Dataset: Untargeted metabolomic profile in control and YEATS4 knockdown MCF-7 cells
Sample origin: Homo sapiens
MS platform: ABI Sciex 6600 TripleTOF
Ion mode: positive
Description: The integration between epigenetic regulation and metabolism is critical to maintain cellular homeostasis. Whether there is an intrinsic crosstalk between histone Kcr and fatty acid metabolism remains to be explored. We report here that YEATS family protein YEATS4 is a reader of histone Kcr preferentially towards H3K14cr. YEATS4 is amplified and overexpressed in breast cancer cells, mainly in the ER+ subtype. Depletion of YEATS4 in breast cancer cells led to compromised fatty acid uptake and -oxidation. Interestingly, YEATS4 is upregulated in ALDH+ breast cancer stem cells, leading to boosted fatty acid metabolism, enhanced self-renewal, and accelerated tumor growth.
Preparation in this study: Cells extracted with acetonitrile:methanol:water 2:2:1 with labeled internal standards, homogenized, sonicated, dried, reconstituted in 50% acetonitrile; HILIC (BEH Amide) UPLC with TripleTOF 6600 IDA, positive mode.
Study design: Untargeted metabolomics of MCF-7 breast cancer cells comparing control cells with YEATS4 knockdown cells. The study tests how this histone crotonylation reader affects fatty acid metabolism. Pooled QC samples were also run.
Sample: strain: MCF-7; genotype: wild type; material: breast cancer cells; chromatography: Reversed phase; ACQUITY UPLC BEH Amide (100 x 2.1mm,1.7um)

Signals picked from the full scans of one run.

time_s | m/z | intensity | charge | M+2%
27 | 123.070 | 1.1e4 | - | -
27 | 496.488 | 4.2e3 | - | -
27 | 100.087 | 3.2e3 | - | -
27 | 130.081 | 2.9e3 | 1 | -
27 | 310.242 | 2.6e3 | - | -
27 | 217.135 | 2.6e3 | - | -
27 | 371.365 | 2.1e3 | 1 | -
27 | 119.049 | 1.6e3 | - | -
27 | 247.126 | 1.4e3 | - | -
27 | 482.469 | 1.3e3 | - | -
27 | 144.098 | 1.3e3 | - | -
28 | 468.453 | 8.9e3 | - | -
28 | 249.013 | 3.7e3 | - | -
28 | 74.068 | 2.8e3 | - | -
28 | 684.296 | 1.8e3 | - | -
28 | 805.658 | 1.2e3 | 1 | -
29 | 607.473 | 5.9e3 | - | -
29 | 647.546 | 4.3e3 | - | -
29 | 512.485 | 3.9e3 | - | -
30 | 447.406 | 1.1e4 | - | -
32 | 558.173 | 1.3e4 | - | -
32 | 226.188 | 1.0e4 | - | -
32 | 661.555 | 9.9e3 | 1 | -
32 | 275.184 | 9.9e3 | - | -
32 | 292.214 | 9.4e3 | - | -
32 | 447.276 | 9.1e3 | - | -
32 | 507.375 | 6.4e3 | - | -
32 | 358.262 | 3.9e3 | - | -
32 | 437.329 | 3.1e3 | - | -
32 | 209.160 | 2.4e3 | - | -
33 | 463.342 | 1.0e4 | - | -
33 | 352.334 | 9.0e3 | 1 | -
33 | 417.352 | 8.8e3 | 1 | -
33 | 217.114 | 6.9e3 | - | -
33 | 263.246 | 3.2e3 | - | -
33 | 133.106 | 2.0e3 | - | -
33 | 163.153 | 1.6e3 | - | -
33 | 191.150 | 1.6e3 | - | -
33 | 457.386 | 1.6e3 | - | -
34 | 438.395 | 1.1e4 | - | -
34 | 273.100 | 1.0e4 | - | -
34 | 422.336 | 5.7e3 | - | -
34 | 314.319 | 4.0e3 | - | -
34 | 371.332 | 3.0e3 | - | -
34 | 334.324 | 2.9e3 | - | -
34 | 247.104 | 2.8e3 | - | -
34 | 427.374 | 2.7e3 | - | -
34 | 418.354 | 2.5e3 | - | -
34 | 296.269 | 8.9e3 | - | -
34 | 298.285 | 8.9e3 | - | -
34 | 287.289 | 6.3e3 | - | -
34 | 319.312 | 3.6e3 | - | -
34 | 685.236 | 3.3e3 | - | -
34 | 158.159 | 1.7e3 | - | -
34 | 613.210 | 1.3e3 | - | -
35 | 496.441 | 1.0e4 | - | -
35 | 647.539 | 4.0e3 | - | -
35 | 504.278 | 3.4e3 | - | -
35 | 107.089 | 2.3e3 | - | -
35 | 115.057 | 1.3e3 | - | -
36 | 147.069 | 9.2e3 | - | -
36 | 211.176 | 8.6e3 | - | -
36 | 193.165 | 5.8e3 | - | -
36 | 265.116 | 5.2e3 | - | -
36 | 127.042 | 5.2e3 | - | -
36 | 103.057 | 4.9e3 | - | -
36 | 175.154 | 4.5e3 | - | -
36 | 129.058 | 4.1e3 | - | -
36 | 386.011 | 3.6e3 | - | -
36 | 145.054 | 3.5e3 | - | -
36 | 91.056 | 2.4e3 | - | -
36 | 144.085 | 1.5e3 | - | -
36 | 522.256 | 9.7e3 | 1 | -
36 | 298.144 | 9.0e3 | - | -
36 | 922.562 | 7.5e3 | 1 | -
36 | 905.513 | 6.2e3 | 1 | 27
36 | 695.531 | 5.8e3 | 1 | -
36 | 938.558 | 5.5e3 | - | -
36 | 941.577 | 4.4e3 | 1 | -
36 | 995.581 | 1.5e3 | - | -
37 | 862.598 | 9.8e3 | - | -
37 | 860.581 | 9.1e3 | 1 | -
37 | 865.536 | 5.0e3 | - | -
37 | 858.564 | 4.1e3 | - | -
37 | 825.541 | 3.5e3 | 1 | -
37 | 827.556 | 3.3e3 | - | -
37 | 897.603 | 2.9e3 | - | -
37 | 83.012 | 2.8e3 | - | -
37 | 1002.614 | 2.2e3 | - | -
37 | 916.569 | 1.7e3 | - | -
37 | 918.587 | 1.6e3 | - | -
37 | 919.588 | 1.6e3 | 1 | -
37 | 900.572 | 1.6e3 | - | -
37 | 979.584 | 1.5e3 | - | -
37 | 271.254 | 1.5e3 | - | -
37 | 1004.628 | 1.2e3 | - | -
38 | 649.546 | 9.4e3 | 1 | -
38 | 122.100 | 6.4e3 | - | -
38 | 876.578 | 5.2e3 | 1 | -
38 | 841.535 | 5.0e3 | 1 | -
38 | 847.584 | 3.7e3 | - | -
38 | 893.573 | 3.1e3 | - | -
38 | 383.274 | 2.9e3 | - | -
38 | 384.111 | 2.4e3 | - | -
38 | 957.623 | 2.0e3 | - | -
38 | 483.269 | 1.4e3 | - | -
38 | 456.290 | 1.4e3 | - | -
38 | 836.580 | 1.0e4 | 1 | -
38 | 415.337 | 9.2e3 | - | -
38 | 831.530 | 8.8e3 | 1 | -
38 | 817.532 | 7.0e3 | 1 | -
38 | 584.495 | 6.7e3 | - | -
38 | 801.541 | 5.6e3 | 1 | -
38 | 879.593 | 5.4e3 | - | -
38 | 894.583 | 4.9e3 | - | -
38 | 539.298 | 2.0e3 | - | -
38 | 808.550 | 2.0e3 | - | -
38 | 809.554 | 1.9e3 | - | -
38 | 835.561 | 1.9e3 | - | -
38 | 442.354 | 1.9e3 | - | -
38 | 349.288 | 1.8e3 | - | -
38 | 789.540 | 1.7e3 | - | -
39 | 775.523 | 1.1e4 | 1 | -
39 | 785.547 | 9.9e3 | 1 | 24
39 | 815.518 | 7.4e3 | 1 | -
39 | 251.195 | 7.4e3 | - | -
39 | 777.537 | 7.1e3 | 1 | -
39 | 797.562 | 6.4e3 | 1 | -
39 | 796.556 | 5.6e3 | - | -
39 | 416.340 | 5.1e3 | - | -
39 | 767.520 | 4.3e3 | 1 | -
39 | 327.302 | 4.2e3 | - | -
39 | 155.111 | 4.0e3 | - | -
39 | 866.545 | 3.7e3 | - | -
39 | 783.530 | 2.9e3 | - | -
39 | 621.515 | 2.9e3 | - | -
39 | 784.542 | 2.8e3 | - | -
39 | 109.104 | 2.8e3 | - | -
39 | 779.551 | 2.5e3 | - | -
39 | 828.558 | 2.4e3 | 1 | -
39 | 350.319 | 2.2e3 | - | -
39 | 623.527 | 2.0e3 | - | -
39 | 223.103 | 1.4e3 | - | -
40 | 614.509 | 1.0e4 | 1 | -
40 | 764.575 | 8.7e3 | - | -
40 | 747.549 | 8.2e3 | 1 | -
40 | 769.532 | 6.4e3 | - | -
40 | 628.525 | 5.7e3 | - | -
40 | 283.236 | 5.1e3 | - | -
40 | 757.511 | 3.8e3 | 1 | -
40 | 342.311 | 3.3e3 | - | -
40 | 184.066 | 3.2e3 | - | -
40 | 762.559 | 2.7e3 | - | -
40 | 414.322 | 2.7e3 | - | -
40 | 759.524 | 2.3e3 | 1 | -
40 | 774.565 | 1.4e3 | - | -
40 | 751.522 | 1.3e3 | - | -
40 | 600.492 | 1.1e4 | - | -
40 | 485.378 | 1.1e4 | 1 | -
40 | 274.283 | 8.7e3 | - | -
40 | 107.051 | 7.2e3 | - | -
40 | 173.076 | 6.0e3 | - | -
40 | 719.518 | 4.4e3 | 1 | -
40 | 736.541 | 4.3e3 | 1 | -
40 | 790.585 | 3.4e3 | - | -
40 | 738.553 | 2.8e3 | - | -
40 | 711.522 | 2.6e3 | 1 | -
40 | 745.531 | 2.5e3 | 1 | -
40 | 327.021 | 2.4e3 | - | -
40 | 763.560 | 2.2e3 | - | -
40 | 323.271 | 2.1e3 | - | -
40 | 145.080 | 1.3e3 | - | -
40 | 758.250 | 1.3e3 | - | -
41 | 175.092 | 1.0e4 | - | -
41 | 658.538 | 7.4e3 | - | -
41 | 402.280 | 7.3e3 | - | -
41 | 368.331 | 3.6e3 | - | -
41 | 268.239 | 1.5e3 | - | -
42 | 332.329 | 1.3e4 | - | -
42 | 643.434 | 8.0e3 | - | -
42 | 360.270 | 5.8e3 | - | -
42 | 617.418 | 3.6e3 | - | -
42 | 664.485 | 3.5e3 | - | -
42 | 357.295 | 2.4e3 | - | -
42 | 355.296 | 2.3e3 | - | -
42 | 268.114 | 2.3e3 | - | -
42 | 329.016 | 2.2e3 | - | -
42 | 371.332 | 2.1e3 | - | -
42 | 412.335 | 1.7e3 | - | -
42 | 675.558 | 1.6e3 | - | -
42 | 261.158 | 1.3e3 | - | -
42 | 102.093 | 1.3e3 | - | -
42 | 329.260 | 1.2e3 | - | -
42 | 403.191 | 9.2e3 | 1 | -
42 | 183.097 | 7.0e3 | - | -
42 | 298.285 | 7.0e3 | - | -
42 | 265.012 | 5.9e3 | - | -
42 | 167.038 | 5.7e3 | - | -
42 | 665.418 | 4.1e3 | - | -
42 | 156.143 | 3.9e3 | - | -
42 | 250.997 | 3.8e3 | - | -
42 | 308.307 | 3.6e3 | - | -
42 | 157.080 | 3.2e3 | - | -
42 | 247.101 | 2.9e3 | - | -
42 | 172.138 | 2.6e3 | - | -
42 | 531.428 | 1.5e3 | - | -
42 | 515.430 | 1.3e3 | - | -
43 | 283.129 | 1.0e4 | - | -
43 | 695.531 | 6.2e3 | - | -
43 | 391.298 | 2.9e3 | - | -
43 | 663.477 | 2.6e3 | - | -
43 | 86.098 | 2.4e3 | - | -
44 | 651.559 | 1.3e4 | 1 | 19
44 | 180.107 | 1.2e4 | - | -
44 | 627.556 | 6.4e3 | 1 | -
44 | 621.510 | 5.8e3 | 1 | -
44 | 174.084 | 3.9e3 | - | -
44 | 88.078 | 3.2e3 | - | -
44 | 91.057 | 3.1e3 | - | -
44 | 708.519 | 1.4e3 | - | -
44 | 771.547 | 1.3e4 | - | -
44 | 597.512 | 1.3e4 | 1 | -
44 | 589.541 | 1.2e4 | 1 | -
44 | 563.525 | 1.1e4 | - | -
44 | 769.531 | 9.7e3 | 1 | -
44 | 764.574 | 6.2e3 | - | -
44 | 310.214 | 5.2e3 | - | -
44 | 100.078 | 4.5e3 | - | -
44 | 561.509 | 4.5e3 | - | -
44 | 798.566 | 3.6e3 | - | -
44 | 571.496 | 3.5e3 | - | -
44 | 595.497 | 3.4e3 | - | -
45 | 810.588 | 8.1e3 | - | -
45 | 416.369 | 7.1e3 | - | -
45 | 429.315 | 6.1e3 | - | -
45 | 599.524 | 5.3e3 | - | -
45 | 743.515 | 4.8e3 | - | -
45 | 146.064 | 4.8e3 | - | -
45 | 738.556 | 4.6e3 | - | -
45 | 750.566 | 2.2e3 | - | -
45 | 281.257 | 1.7e3 | - | -
45 | 419.330 | 1.7e3 | - | -
45 | 109.079 | 1.2e3 | - | -
46 | 108.058 | 1.1e4 | - | -
46 | 208.176 | 1.0e4 | - | -
46 | 81.046 | 4.8e3 | - | -
46 | 237.204 | 3.8e3 | - | -
46 | 124.090 | 2.4e3 | - | -
46 | 125.074 | 1.5e3 | - | -
47 | 104.073 | 1.0e4 | - | -
47 | 132.047 | 9.5e3 | - | -
47 | 84.046 | 5.7e3 | - | -
47 | 312.122 | 5.4e3 | - | -
47 | 269.219 | 1.6e3 | - | -
48 | 134.085 | 5.8e3 | - | -
48 | 242.162 | 4.8e3 | - | -
48 | 864.677 | 1.3e4 | - | -
48 | 820.619 | 1.2e4 | 1 | -
48 | 822.631 | 1.1e4 | 1 | -
48 | 818.604 | 1.1e4 | 1 | -
48 | 882.638 | 1.1e4 | 1 | -
48 | 763.538 | 1.1e4 | - | -
48 | 856.621 | 1.1e4 | - | -
48 | 828.585 | 9.7e3 | - | -
48 | 230.255 | 8.9e3 | - | -
48 | 858.634 | 8.7e3 | 1 | -
48 | 829.592 | 8.3e3 | - | -
48 | 257.275 | 7.7e3 | - | -
48 | 332.328 | 7.0e3 | 1 | -
48 | 909.659 | 6.6e3 | - | -
48 | 272.268 | 6.4e3 | - | -
48 | 814.665 | 6.4e3 | - | -
48 | 910.670 | 6.3e3 | - | -
48 | 852.583 | 5.6e3 | 1 | -
48 | 826.572 | 5.3e3 | - | -
48 | 849.658 | 5.3e3 | 1 | -
48 | 848.650 | 4.7e3 | - | -
48 | 649.551 | 4.4e3 | - | -
48 | 890.703 | 4.4e3 | 1 | -
48 | 889.689 | 4.3e3 | - | -
48 | 880.623 | 2.8e3 | 1 | -
48 | 842.604 | 2.8e3 | 1 | 57
48 | 936.687 | 2.6e3 | 1 | -
48 | 227.184 | 2.0e3 | - | -
48 | 724.556 | 1.6e3 | - | -
49 | 362.340 | 1.2e4 | 1 | -
49 | 802.570 | 1.1e4 | 1 | -
49 | 798.633 | 9.5e3 | - | -
49 | 855.608 | 7.6e3 | - | -
49 | 912.686 | 6.8e3 | 1 | -
49 | 800.642 | 6.5e3 | - | -
49 | 712.519 | 5.0e3 | 1 | -
49 | 938.702 | 4.2e3 | 1 | 28
49 | 777.553 | 4.1e3 | - | -
49 | 878.603 | 3.3e3 | 1 | -
49 | 626.546 | 3.3e3 | - | -
49 | 914.704 | 3.1e3 | - | -
49 | 309.166 | 2.9e3 | - | -
49 | 906.637 | 2.0e3 | - | -
49 | 419.332 | 1.4e3 | - | -
50 | 748.609 | 1.0e4 | 1 | -
50 | 742.568 | 6.2e3 | - | -
50 | 265.121 | 4.1e3 | - | -
50 | 597.513 | 3.6e3 | - | -
50 | 611.209 | 3.4e3 | - | -
50 | 182.097 | 2.9e3 | - | -
50 | 371.328 | 2.2e3 | - | -
50 | 601.541 | 2.0e3 | - | -
50 | 840.589 | 2.0e3 | - | -
50 | 868.616 | 1.6e3 | - | -
50 | 257.112 | 1.5e3 | - | -
50 | 686.230 | 1.5e3 | - | -
50 | 908.646 | 5.9e3 | - | -
50 | 217.114 | 4.1e3 | - | -
50 | 538.184 | 3.2e3 | 1 | -
50 | 165.081 | 2.0e3 | - | -
51 | 684.230 | 2.6e3 | - | -
51 | 612.204 | 2.0e3 | 1 | -
51 | 72.046 | 1.9e3 | - | -
51 | 169.139 | 3.0e3 | - | -
52 | 735.591 | 4.9e3 | - | -
52 | 498.325 | 1.3e3 | - | -
53 | 78.035 | 9.3e3 | - | -
53 | 96.046 | 4.7e3 | - | -
53 | 105.047 | 2.6e3 | - | -
53 | 537.187 | 4.4e3 | - | -
53 | 122.688 | 2.8e3 | - | -
53 | 106.032 | 2.5e3 | - | -
53 | 612.207 | 2.2e3 | - | -
53 | 339.304 | 1.7e3 | - | -
54 | 536.186 | 6.9e3 | - | -
54 | 88.078 | 2.5e3 | - | -
54 | 406.372 | 1.4e3 | - | -
55 | 610.208 | 4.5e3 | - | -
55 | 158.159 | 1.5e3 | - | -
55 | 664.484 | 1.4e3 | - | -
55 | 195.129 | 3.1e3 | - | -
55 | 684.230 | 2.6e3 | - | -
55 | 144.085 | 1.8e3 | - | -
55 | 280.108 | 1.6e3 | - | -
56 | 79.023 | 3.2e3 | - | -
56 | 310.212 | 2.1e3 | - | -
57 | 108.058 | 8.2e3 | 1 | -
57 | 107.052 | 2.3e3 | - | -
57 | 218.219 | 1.2e4 | 1 | -
57 | 247.102 | 1.4e3 | - | -
57 | 147.084 | 1.2e3 | - | -
58 | 282.289 | 1.1e4 | 1 | -
58 | 300.301 | 8.8e3 | 1 | -
58 | 470.400 | 2.0e3 | 1 | -
58 | 150.031 | 1.7e3 | - | -
59 | 262.246 | 3.5e3 | 1 | -
60 | 239.157 | 3.9e3 | 1 | -
60 | 280.273 | 2.2e3 | 1 | -
61 | 132.048 | 1.8e3 | - | -
62 | 298.285 | 2.8e3 | 1 | -
63 | 258.231 | 7.7e3 | 1 | -
64 | 302.317 | 1.6e3 | 1 | -
65 | 211.105 | 1.7e3 | - | -
65 | 254.257 | 1.4e3 | - | -
66 | 243.098 | 1.5e3 | - | -
66 | 256.273 | 2.6e3 | - | -
66 | 102.057 | 1.6e3 | - | -
67 | 272.268 | 1.7e3 | - | -
68 | 120.069 | 3.7e3 | - | -
68 | 206.145 | 1.7e3 | - | -
68 | 911.672 | 1.6e3 | - | -
69 | 728.320 | 1.2e3 | - | -
70 | 227.184 | 1.5e3 | - | -
71 | 329.017 | 1.8e3 | - | -
72 | 355.077 | 7.6e3 | - | -
72 | 246.252 | 6.4e3 | 1 | -
72 | 244.272 | 3.6e3 | 1 | -
73 | 888.694 | 1.4e3 | - | -
74 | 356.079 | 2.0e3 | - | -
74 | 280.173 | 1.9e3 | - | -
74 | 242.293 | 1.5e3 | - | -
75 | 855.607 | 2.7e3 | - | -
75 | 663.480 | 1.9e3 | - | -
76 | 603.559 | 1.9e3 | 1 | -
76 | 206.145 | 1.4e3 | - | -
78 | 283.185 | 3.1e3 | - | -
79 | 577.544 | 3.2e3 | 1 | 14
80 | 577.540 | 3.0e3 | 1 | 15
80 | 575.526 | 2.7e3 | 1 | -
80 | 145.080 | 3.4e3 | - | -
80 | 163.128 | 3.2e3 | - | -
81 | 359.148 | 1.9e3 | - | -
82 | 218.219 | 2.8e3 | 1 | -
82 | 214.259 | 2.0e3 | - | -
82 | 549.511 | 1.8e3 | 1 | 24
82 | 281.117 | 1.7e3 | - | -
82 | 206.096 | 1.7e3 | - | -
82 | 272.305 | 1.8e3 | - | -
83 | 857.623 | 2.1e3 | - | -
85 | 842.605 | 1.5e3 | - | -
86 | 888.683 | 2.2e3 | - | -
86 | 211.114 | 2.8e3 | 1 | -
86 | 314.103 | 2.3e3 | 1 | -
87 | 163.048 | 2.0e3 | - | -
